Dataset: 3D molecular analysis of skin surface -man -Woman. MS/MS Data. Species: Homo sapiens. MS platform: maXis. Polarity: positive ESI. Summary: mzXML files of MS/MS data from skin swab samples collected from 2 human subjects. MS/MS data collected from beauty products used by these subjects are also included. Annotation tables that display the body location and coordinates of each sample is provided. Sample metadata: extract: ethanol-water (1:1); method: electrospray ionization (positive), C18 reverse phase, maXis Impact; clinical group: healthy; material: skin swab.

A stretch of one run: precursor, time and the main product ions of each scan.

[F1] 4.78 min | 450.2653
n,m/z,Rel. Int.
1,97.1027,63
2,127.1095,60
3,145.0256,68
4,231.1656,72
5,254.0983,69
6,255.1432,63
7,286.8900,68
8,295.1576,83
9,310.1425,63
10,327.2243,63
11,346.1994,63
12,351.2357,65
13,370.2222,69
14,403.1341,69
15,415.2358,100
16,430.9113,71
17,435.2914,71
18,448.2526,74

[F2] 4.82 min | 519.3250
n,m/z,Rel. Int.
1,177.1059,35
2,214.1011,33
3,223.0936,25
4,233.1304,35
5,250.1601,31
6,253.1565,33
7,261.1580,39
8,320.1837,26
9,333.1334,28
10,369.1998,33
11,375.1745,26
12,377.1587,26
13,433.9113,27
14,483.3113,30
15,501.2784,34
16,517.2333,51
17,517.3002,46
18,519.3316,100

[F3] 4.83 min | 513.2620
n,m/z,Rel. Int.
1,116.9019,20
2,143.1048,21
3,145.0183,18
4,163.1092,19
5,175.1145,23
6,197.0956,19
7,235.7880,29
8,277.9061,20
9,311.8762,19
10,318.1606,20
11,370.7275,25
12,439.1721,20
13,456.2826,19
14,460.2237,25
15,477.1746,18
16,494.1666,21
17,511.2534,41
18,513.2646,100

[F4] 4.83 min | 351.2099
n,m/z,Rel. Int.
1,105.0675,17
2,113.8576,15
3,139.1092,16
4,181.1229,15
5,205.1197,14
6,255.1048,29
7,257.1147,16
8,261.0906,18
9,269.1371,19
10,279.1317,15
11,279.2515,19
12,288.8957,22
13,313.2203,18
14,315.1713,18
15,333.1009,15
16,349.1708,25
17,349.2065,27
18,351.2132,100

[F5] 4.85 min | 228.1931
n,m/z,Rel. Int.
1,95.0873,39
2,97.0989,41
3,109.1024,58
4,134.1058,42
5,137.0933,29
6,147.1225,37
7,151.1469,50
8,158.9623,41
9,175.0700,32
10,175.1452,100
11,177.1514,34
12,187.1268,34
13,193.1567,46
14,193.1785,34
15,207.0316,37
16,209.1527,28
17,211.1298,86
18,211.1715,56

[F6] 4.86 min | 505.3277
n,m/z,Rel. Int.
1,89.9155,16
2,97.0695,17
3,133.1004,17
4,155.0890,17
5,227.1226,25
6,261.1233,25
7,325.2043,20
8,334.2249,16
9,387.1943,16
10,409.0425,16
11,437.1814,18
12,485.2380,17
13,485.2748,22
14,491.2858,17
15,499.5891,28
16,503.2498,17
17,503.3008,47
18,505.3320,100

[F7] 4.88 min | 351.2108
n,m/z,Rel. Int.
1,126.0884,20
2,135.0802,18
3,147.0486,18
4,147.0799,25
5,177.1672,25
6,187.0778,19
7,187.0996,19
8,188.0728,24
9,203.1466,19
10,215.1192,20
11,222.0638,19
12,223.0971,20
13,245.0931,22
14,307.1984,26
15,318.8610,21
16,319.1454,23
17,349.2617,18
18,351.2120,100

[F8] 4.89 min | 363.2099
n,m/z,Rel. Int.
1,104.9249,47
2,123.0363,58
3,164.9780,49
4,167.0736,50
5,197.1909,51
6,206.1362,51
7,221.1541,54
8,235.2417,59
9,245.1554,58
10,254.9495,53
11,287.2004,49
12,291.3371,59
13,305.0950,48
14,332.0162,57
15,333.1813,46
16,345.2191,56
17,361.1602,67
18,361.2032,100

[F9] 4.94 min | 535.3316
n,m/z,Rel. Int.
1,123.0783,40
2,141.0885,36
3,205.0803,42
4,206.0820,35
5,227.1257,36
6,251.1283,35
7,307.1896,36
8,332.8801,36
9,362.7319,36
10,423.1016,38
11,475.3124,36
12,479.7357,43
13,487.2720,43
14,501.2233,44
15,511.1780,36
16,533.0431,48
17,533.3058,100
18,535.3256,95

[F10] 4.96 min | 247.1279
n,m/z,Rel. Int.
1,93.1294,26
2,94.0652,25
3,99.0303,21
4,124.0051,25
5,192.1396,24
6,201.0780,23
7,206.1275,45
8,209.1791,28
9,245.0930,22
10,245.1241,16
11,247.1313,100

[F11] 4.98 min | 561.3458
n,m/z,Rel. Int.
1,139.0763,35
2,152.8462,36
3,169.0909,28
4,229.1363,41
5,245.1284,28
6,250.1823,28
7,259.1613,30
8,291.1055,28
9,321.1747,31
10,323.1896,52
11,400.2376,34
12,425.2115,29
13,475.2981,28
14,487.2883,31
15,525.3679,29
16,543.3661,29
17,559.2997,52
18,561.3378,100

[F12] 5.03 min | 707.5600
n,m/z,Rel. Int.
1,191.0954,37
2,200.1280,41
3,205.1428,47
4,212.1228,49
5,213.1357,38
6,226.0768,43
7,240.2330,68
8,241.1888,35
9,302.1123,36
10,365.2736,100
11,439.2268,38
12,442.2395,40
13,455.1784,38
14,610.7191,37
15,636.0018,37
16,664.2573,38
17,704.4177,43
18,707.5596,50

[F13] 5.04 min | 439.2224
n,m/z,Rel. Int.
1,111.0842,70
2,139.0225,76
3,195.1058,90
4,203.1379,75
5,205.1086,78
6,211.1123,65
7,238.1444,89
8,240.2284,67
9,246.0817,100
10,276.8423,63
11,310.7036,75
12,317.0685,67
13,325.7858,75
14,329.9303,97
15,338.0453,67
16,357.2407,78
17,417.0758,79
18,437.2510,92

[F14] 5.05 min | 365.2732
n,m/z,Rel. Int.
1,123.1157,19
2,126.0235,24
3,147.1184,16
4,154.9327,19
5,180.8633,21
6,195.1001,18
7,206.8882,14
8,212.1227,19
9,218.1657,14
10,257.1660,19
11,262.2074,16
12,279.0555,20
13,307.2679,21
14,308.2665,19
15,311.1177,19
16,322.1638,16
17,330.2122,16
18,365.2777,100

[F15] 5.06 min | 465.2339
n,m/z,Rel. Int.
1,133.0957,61
2,137.0209,85
3,201.0921,69
4,238.1136,72
5,271.2522,71
6,291.1194,75
7,309.0114,76
8,329.2437,60
9,330.2195,63
10,365.1310,63
11,366.1891,60
12,405.2429,75
13,407.7469,63
14,449.2780,60
15,452.1810,82
16,462.7468,76
17,463.2417,65
18,463.3022,100

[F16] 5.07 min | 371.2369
n,m/z,Rel. Int.
1,173.8790,21
2,217.0649,18
3,225.1083,20
4,252.1195,28
5,257.8593,21
6,259.1842,20
7,266.2524,18
8,285.2037,25
9,298.1231,21
10,309.1341,21
11,317.6608,18
12,327.1634,19
13,351.2546,20
14,356.0493,21
15,364.1964,22
16,369.2272,37
17,369.3154,19
18,371.2399,100

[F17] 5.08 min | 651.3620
n,m/z,Rel. Int.
1,242.0552,40
2,242.1976,37
3,273.1524,44
4,278.1754,43
5,307.1566,38
6,310.1673,49
7,353.2307,48
8,365.1335,50
9,365.1656,50
10,405.2553,39
11,423.2387,38
12,441.2650,39
13,499.0153,39
14,520.3217,37
15,553.2944,39
16,603.9603,51
17,649.3517,100
18,651.3575,76

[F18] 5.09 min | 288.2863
n,m/z,Rel. Int.
1,98.1017,9
2,106.0859,7
3,123.0032,9
4,129.0513,7
5,133.0017,6
6,151.0481,11
7,169.9982,9
8,192.0735,7
9,210.9996,6
10,213.1329,8
11,240.2366,9
12,241.2317,17
13,251.1723,7
14,265.1137,5
15,277.0743,7
16,281.0543,7
17,286.2971,7
18,288.2905,100

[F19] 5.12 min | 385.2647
n,m/z,Rel. Int.
1,140.1111,17
2,191.1393,23
3,201.1654,21
4,206.0388,20
5,211.0862,21
6,226.2169,100
7,227.2146,23
8,235.0034,17
9,253.8762,17
10,290.9258,26
11,305.1989,24
12,324.1675,20
13,325.1178,18
14,349.1907,18
15,357.1953,26
16,358.2155,32
17,369.7244,20
18,383.1729,17

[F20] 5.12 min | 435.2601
n,m/z,Rel. Int.
1,133.1026,100
2,249.1195,81
3,254.1173,85
4,255.1018,98
5,263.0789,77
6,277.0608,91
7,278.2116,96
8,293.1776,83
9,315.1892,77
10,374.2503,77
11,379.6720,81
12,392.2902,79
13,401.3337,79
14,411.9010,91
15,415.2252,83
16,415.2890,94
17,418.3000,79
18,433.2420,87

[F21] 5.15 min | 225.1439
n,m/z,Rel. Int.
1,121.0243,46
2,149.0238,100
3,150.0249,42
4,157.9673,33
5,173.9811,45
6,174.9934,27
7,177.0524,68
8,178.0476,27
9,187.0176,40
10,205.1141,29
11,207.0885,27
12,207.1745,35
13,208.1439,23
14,209.1099,31
15,209.1502,26
16,211.1034,33
17,223.1032,35
18,223.1370,35

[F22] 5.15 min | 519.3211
n,m/z,Rel. Int.
1,165.0673,39
2,171.1001,41
3,219.1339,75
4,230.0200,43
5,243.0653,38
6,393.1854,41
7,399.7044,40
8,467.3197,35
9,477.0834,35
10,480.4848,38
11,488.1632,34
12,491.2420,41
13,499.3079,54
14,507.2873,37
15,508.3861,38
16,517.2688,52
17,517.3107,69
18,519.3200,100

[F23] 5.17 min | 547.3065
n,m/z,Rel. Int.
1,117.0785,54
2,196.0324,53
3,227.1277,57
4,253.1504,56
5,265.1165,52
6,335.1977,67
7,359.1784,62
8,365.1536,63
9,373.2263,100
10,387.1946,67
11,415.2271,55
12,435.1936,49
13,438.8885,60
14,511.2880,55
15,512.2916,51
16,529.2908,63
17,530.2946,60
18,545.2996,76

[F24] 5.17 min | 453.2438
n,m/z,Rel. Int.
1,119.0899,27
2,137.0977,37
3,147.0483,31
4,187.0911,34
5,209.1156,28
6,221.1538,36
7,227.1672,33
8,262.1433,31
9,269.1731,35
10,283.0293,38
11,287.1292,28
12,389.2172,31
13,394.1647,28
14,432.8343,31
15,436.2281,28
16,450.0121,35
17,451.2662,73
18,453.2490,100

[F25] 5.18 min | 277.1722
n,m/z,Rel. Int.
1,93.1274,10
2,111.0757,71
3,115.0543,90
4,125.1023,91
5,138.9661,100
6,149.0536,76
7,165.1645,29
8,193.1948,69
9,229.9863,64
10,235.8339,84
11,240.8517,21
12,252.8876,59
13,259.1838,59

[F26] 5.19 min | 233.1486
n,m/z,Rel. Int.
1,75.9858,15
2,109.0981,11
3,113.0034,9
4,135.9490,16
5,139.9746,11
6,141.0197,19
7,147.0485,17
8,159.1127,14
9,177.0771,14
10,180.0906,17
11,189.1058,14
12,191.0954,12
13,196.8640,14
14,209.0525,13
15,210.0609,15
16,212.0068,3
17,222.0992,16
18,233.1515,100

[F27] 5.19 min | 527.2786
n,m/z,Rel. Int.
1,157.0308,18
2,171.2200,31
3,218.1511,19
4,233.0913,23
5,243.1400,18
6,257.1150,17
7,258.1852,20
8,259.2930,19
9,262.1468,22
10,299.2029,19
11,332.1937,20
12,399.1677,20
13,463.1751,21
14,469.1268,20
15,477.3534,19
16,525.3025,36
17,525.3959,20
18,527.2769,100

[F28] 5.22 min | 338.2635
n,m/z,Rel. Int.
1,125.0335,16
2,149.0513,32
3,163.0306,25
4,165.0189,26
5,200.0690,25
6,215.0958,22
7,223.2101,32
8,233.1795,15
9,245.1087,24
10,263.2018,33
11,272.1894,22
12,273.2675,18
13,278.0558,27
14,279.1621,25
15,305.2097,23
16,321.3287,23
17,336.2181,23
18,338.2650,100

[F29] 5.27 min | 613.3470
n,m/z,Rel. Int.
1,95.9314,63
2,205.1284,51
3,246.1596,52
4,265.1684,56
5,301.0890,100
6,335.2258,51
7,342.1671,52
8,343.1803,52
9,368.2486,62
10,379.2183,51
11,425.2488,51
12,473.2915,62
13,539.2683,76
14,565.2919,52
15,590.9702,67
16,597.3304,52
17,611.3341,73
18,611.3820,52

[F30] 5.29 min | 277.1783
n,m/z,Rel. Int.
1,97.0655,23
2,105.0759,27
3,109.1065,27
4,137.1375,22
5,167.1453,29
6,175.1437,27
7,177.1619,26
8,191.1423,29
9,193.1149,24
10,220.9144,35
11,222.1973,18
12,227.0626,29
13,233.1947,31
14,254.9654,17
15,259.1393,36
16,274.3313,16
17,275.1759,20
18,277.1805,100

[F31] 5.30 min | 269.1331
n,m/z,Rel. Int.
1,103.0758,12
2,125.1403,15
3,126.0704,13
4,137.0932,12
5,178.0823,12
6,197.0455,12
7,207.0171,12
8,209.1479,14
9,213.1298,12
10,224.2468,15
11,225.0753,13
12,230.2194,14
13,236.2347,13
14,254.2470,27
15,255.1019,19
16,259.1104,16
17,267.1548,16
18,269.1353,100

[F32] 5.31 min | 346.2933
n,m/z,Rel. Int.
1,142.1328,5
2,153.1886,10
3,207.1002,12
4,224.9111,22
5,227.1988,37
6,227.9570,5
7,233.1065,18
8,234.1530,18
9,257.1086,14
10,277.1205,4
11,286.9203,16
12,287.2205,9
13,291.1908,17
14,305.1261,16
15,309.2039,7
16,346.2934,100

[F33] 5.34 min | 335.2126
n,m/z,Rel. Int.
1,142.1279,26
2,157.0880,31
3,183.0163,23
4,209.1099,17
5,222.0961,24
6,223.0902,26
7,259.9984,27
8,283.0662,28
9,291.1567,28
10,295.0446,25
11,295.1711,24
12,301.9218,27
13,316.2703,32
14,318.2886,23
15,319.7105,27
16,328.1249,28
17,333.2109,34
18,335.2175,100

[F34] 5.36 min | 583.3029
n,m/z,Rel. Int.
1,125.1001,15
2,139.0365,15
3,171.1392,14
4,235.1254,16
5,245.1551,15
6,279.1784,15
7,333.1337,15
8,339.2134,14
9,359.1653,18
10,372.2622,15
11,396.1985,16
12,397.2133,14
13,428.2626,15
14,443.2317,21
15,481.3185,14
16,546.3911,14
17,581.3220,28
18,583.3093,100

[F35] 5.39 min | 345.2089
n,m/z,Rel. Int.
1,92.9547,52
2,151.0382,55
3,163.0726,100
4,183.2211,52
5,193.1229,69
6,231.1383,66
7,233.0759,71
8,241.2288,56
9,247.1193,62
10,275.0534,62
11,306.1663,95
12,311.2335,55
13,315.6699,64
14,322.1245,60
15,327.2230,52
16,328.7165,88
17,343.2162,53
18,343.2946,70

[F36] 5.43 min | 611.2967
n,m/z,Rel. Int.
1,155.0269,10
2,180.1065,11
3,191.0870,9
4,205.1626,8
5,206.1331,12
6,211.1295,8
7,228.1313,9
8,295.2259,9
9,299.1374,11
10,337.1601,8
11,355.0956,10
12,411.2751,8
13,413.2027,9
14,439.2057,9
15,565.9925,9
16,570.3715,11
17,609.7600,9
18,611.3047,100

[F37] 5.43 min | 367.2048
n,m/z,Rel. Int.
1,86.0880,12
2,159.1127,14
3,181.0159,17
4,189.1112,19
5,189.1331,13
6,207.0886,12
7,210.1185,13
8,227.0743,20
9,243.1048,17
10,277.2132,13
11,304.2331,13
12,309.2107,12
13,336.1558,13
14,344.1618,12
15,365.1378,92
16,365.1902,14
17,365.2260,12
18,367.2072,100

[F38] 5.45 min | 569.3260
n,m/z,Rel. Int.
1,143.1046,23
2,163.0759,31
3,198.1390,28
4,245.1423,30
5,259.1226,23
6,261.1064,25
7,294.1662,29
8,365.2292,25
9,377.2203,23
10,397.2167,23
11,427.1999,24
12,447.3512,25
13,534.5909,28
14,555.3333,40
15,566.2851,28
16,566.3491,25
17,567.2643,40
18,569.3245,100

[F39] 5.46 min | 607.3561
n,m/z,Rel. Int.
1,203.0722,39
2,211.0953,59
3,218.1447,32
4,227.1257,49
5,243.1519,32
6,301.1506,35
7,332.0261,32
8,335.8889,35
9,369.2264,42
10,389.1735,40
11,415.2396,40
12,423.1948,84
13,423.2434,32
14,452.4595,43
15,458.2697,36
16,547.7216,47
17,603.3424,32
18,605.3668,100

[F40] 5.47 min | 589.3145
n,m/z,Rel. Int.
1,143.1144,40
2,153.0950,41
3,213.1133,45
4,213.1559,50
5,227.1263,95
6,227.1442,45
7,255.1972,42
8,282.7549,40
9,370.1953,48
10,393.2092,48
11,401.2161,75
12,413.2715,45
13,415.2323,57
14,548.3749,50
15,553.2913,68
16,554.3222,68
17,555.3322,68
18,571.3033,100

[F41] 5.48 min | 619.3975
n,m/z,Rel. Int.
1,95.0833,30
2,267.1167,33
3,322.1530,32
4,331.2981,32
5,333.2028,33
6,365.1309,28
7,388.2363,28
8,432.2591,34
9,474.7433,34
10,539.2730,28
11,576.0421,31
12,582.3410,29
13,590.0561,29
14,591.4009,31
15,598.2648,28
16,601.3469,37
17,616.7936,32
18,619.3976,100

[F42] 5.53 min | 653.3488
n,m/z,Rel. Int.
1,146.1063,35
2,251.1248,35
3,259.0975,40
4,267.1005,32
5,367.1915,36
6,433.8746,36
7,446.2499,40
8,447.2385,40
9,453.2482,33
10,465.2506,32
11,473.3177,32
12,541.3181,35
13,542.2632,32
14,573.6611,32
15,605.3449,35
16,637.4583,34
17,651.3207,35
18,651.3627,100

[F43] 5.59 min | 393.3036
n,m/z,Rel. Int.
1,110.0711,65
2,141.0929,58
3,161.0896,57
4,163.0483,76
5,177.1459,70
6,183.0622,54
7,241.9032,59
8,279.0522,58
9,281.1374,61
10,290.2507,100
11,323.1720,55
12,335.2988,63
13,336.2313,72
14,337.3209,71
15,362.1629,54
16,369.0473,65
17,390.7975,54
18,391.2698,61

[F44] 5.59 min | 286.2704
n,m/z,Rel. Int.
1,82.0371,16
2,113.1346,10
3,119.0856,13
4,145.9667,12
5,160.0959,15
6,169.1583,17
7,197.0957,10
8,197.1824,14
9,201.0610,13
10,202.1377,14
11,215.0694,13
12,228.0471,13
13,228.1343,12
14,238.2526,11
15,250.2533,10
16,268.2609,100
17,269.2662,22
18,284.2999,12

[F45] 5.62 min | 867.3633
n,m/z,Rel. Int.
1,95.0445,12
2,97.0987,11
3,103.0555,16
4,127.1475,12
5,169.1013,11
6,324.8378,11
7,372.3197,11
8,409.2747,10
9,437.1851,20
10,453.1659,100
11,454.1739,42
12,455.1721,18
13,455.8363,11
14,504.8559,14
15,545.3167,12
16,566.2763,13
17,836.9488,13
18,867.3580,15

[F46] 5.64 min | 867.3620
n,m/z,Rel. Int.
1,105.0328,13
2,131.9660,15
3,163.0659,14
4,177.0571,12
5,298.1019,12
6,322.1779,15
7,361.1558,12
8,385.2652,12
9,423.7845,15
10,437.1801,20
11,444.1622,13
12,453.1668,100
13,454.1637,48
14,454.2610,12
15,455.1620,16
16,651.6363,15
17,675.9935,16
18,865.4548,17

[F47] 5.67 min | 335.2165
n,m/z,Rel. Int.
1,148.0831,11
2,163.0786,7
3,197.0816,11
4,198.2232,13
5,240.8269,8
6,242.1445,11
7,243.1242,12
8,249.1978,8
9,281.2005,10
10,290.1520,11
11,297.1267,12
12,311.1735,8
13,315.1677,8
14,320.1873,9
15,331.3811,15
16,333.1661,8
17,333.2046,15
18,335.2213,100

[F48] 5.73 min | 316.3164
n,m/z,Rel. Int.
1,105.0344,8
2,137.0279,8
3,149.0559,10
4,166.1355,7
5,181.1177,8
6,195.0418,10
7,205.1285,8
8,240.1327,7
9,248.7679,8
10,279.1886,9
11,281.2143,8
12,296.2323,8
13,298.3429,12
14,299.1961,8
15,303.2376,9
16,314.1619,7
17,314.3242,12
18,316.3191,100

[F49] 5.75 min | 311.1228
n,m/z,Rel. Int.
1,99.0541,17
2,133.8454,11
3,142.9393,35
4,158.1051,11
5,160.1085,13
6,194.1312,11
7,206.1275,11
8,206.1761,10
9,246.1973,13
10,275.1494,11
11,276.2036,10
12,286.8327,14
13,291.2010,10
14,293.2071,10
15,294.2044,12
16,294.2898,11
17,295.2158,12
18,311.1265,100

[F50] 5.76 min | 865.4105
n,m/z,Rel. Int.
1,108.9506,24
2,142.9381,26
3,167.1169,19
4,174.1415,22
5,217.0853,21
6,311.1275,47
7,312.1260,19
8,329.1318,19
9,351.1425,20
10,355.1409,19
11,401.0788,23
12,468.2651,24
13,596.2466,21
14,599.2578,100
15,600.2604,28
16,601.2632,46
17,625.3503,26
18,862.2141,33

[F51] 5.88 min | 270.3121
n,m/z,Rel. Int.
1,95.8612,93
2,107.9183,66
3,109.0585,86
4,139.9933,76
5,158.9595,83
6,202.1942,76
7,205.1967,81
8,209.1271,100
9,237.1807,72
10,245.0366,53
11,250.0344,10
12,259.2607,41
13,261.7793,83
14,262.3303,57
15,268.2954,53

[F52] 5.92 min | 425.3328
n,m/z,Rel. Int.
1,109.0961,16
2,134.9992,18
3,155.9155,17
4,185.8140,24
5,305.1075,22
6,305.2131,17
7,306.2770,41
8,307.2867,38
9,311.1273,29
10,338.1405,21
11,366.2350,21
12,382.1429,17
13,394.2759,16
14,396.1475,20
15,397.7614,23
16,407.0868,16
17,423.2469,17
18,425.3354,100

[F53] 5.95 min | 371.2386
n,m/z,Rel. Int.
1,163.0790,14
2,171.1004,37
3,201.1065,20
4,209.0240,14
5,211.1848,17
6,239.8771,20
7,255.2351,19
8,258.2821,14
9,281.1345,15
10,305.9405,16
11,314.8930,14
12,340.2119,21
13,354.2978,15
14,359.1962,14
15,369.1014,14
16,369.2162,15
17,369.2450,18
18,371.2403,100

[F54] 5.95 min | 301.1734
n,m/z,Rel. Int.
1,121.0990,13
2,131.0852,15
3,180.0988,17
4,202.9340,16
5,225.1323,15
6,225.1771,13
7,226.2446,17
8,249.2613,20
9,254.2891,12
10,266.2805,19
11,270.9105,14
12,279.0925,12
13,282.2845,12
14,284.2957,83
15,285.3040,19
16,292.1634,18
17,299.3169,12
18,301.1759,100

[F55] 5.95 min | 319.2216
n,m/z,Rel. Int.
1,133.9054,26
2,137.1003,31
3,138.8749,26
4,164.0642,14
5,209.0067,15
6,254.0574,18
7,261.0815,29
8,280.2142,21
9,301.2181,32
10,317.0830,24
11,317.1397,22
12,317.1752,16
13,317.3245,89
14,319.2229,100

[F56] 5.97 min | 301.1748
n,m/z,Rel. Int.
1,107.1014,17
2,115.1123,26
3,158.0603,18
4,196.1138,18
5,236.9147,21
6,249.2654,19
7,253.1922,18
8,254.2809,53
9,266.2863,22
10,270.1151,18
11,276.9785,19
12,283.9013,26
13,284.2927,100
14,285.2208,21
15,299.1966,21
16,299.2207,19
17,299.2930,24
18,301.1763,63

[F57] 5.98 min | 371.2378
n,m/z,Rel. Int.
1,93.0700,36
2,129.0921,37
3,157.0884,40
4,176.0987,31
5,205.1916,36
6,207.1292,38
7,243.0597,30
8,245.2336,36
9,249.2206,43
10,254.2479,36
11,258.2816,43
12,268.2733,43
13,269.2555,45
14,273.1395,32
15,313.2001,30
16,341.2223,32
17,362.1447,40
18,371.2378,100

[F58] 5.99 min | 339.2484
n,m/z,Rel. Int.
1,95.0853,9
2,159.0726,9
3,175.0752,7
4,195.0669,9
5,239.2454,8
6,248.8214,9
7,257.1151,9
8,261.0942,9
9,263.1759,9
10,280.2573,8
11,290.0882,9
12,294.0475,7
13,299.1636,7
14,304.7265,9
15,317.1740,7
16,337.1078,100
17,337.2422,9
18,339.2488,59

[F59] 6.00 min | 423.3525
n,m/z,Rel. Int.
1,119.0488,62
2,120.0782,68
3,129.0761,68
4,177.1142,85
5,223.1922,62
6,258.2749,73
7,275.0801,71
8,285.0658,83
9,306.2753,61
10,307.2862,67
11,320.2913,100
12,321.3108,86
13,337.0972,58
14,381.2252,64
15,404.2581,64
16,409.3282,61
17,416.1212,70
18,421.2693,68

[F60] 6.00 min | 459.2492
n,m/z,Rel. Int.
1,86.1157,61
2,172.0127,77
3,178.8109,74
4,189.1427,80
5,233.0701,60
6,277.1737,76
7,337.1206,67
8,351.2172,71
9,382.3919,61
10,404.2621,61
11,405.2391,69
12,407.2369,63
13,436.5156,71
14,437.1888,60
15,439.3563,64
16,440.2829,67
17,443.8945,61
18,457.2461,100
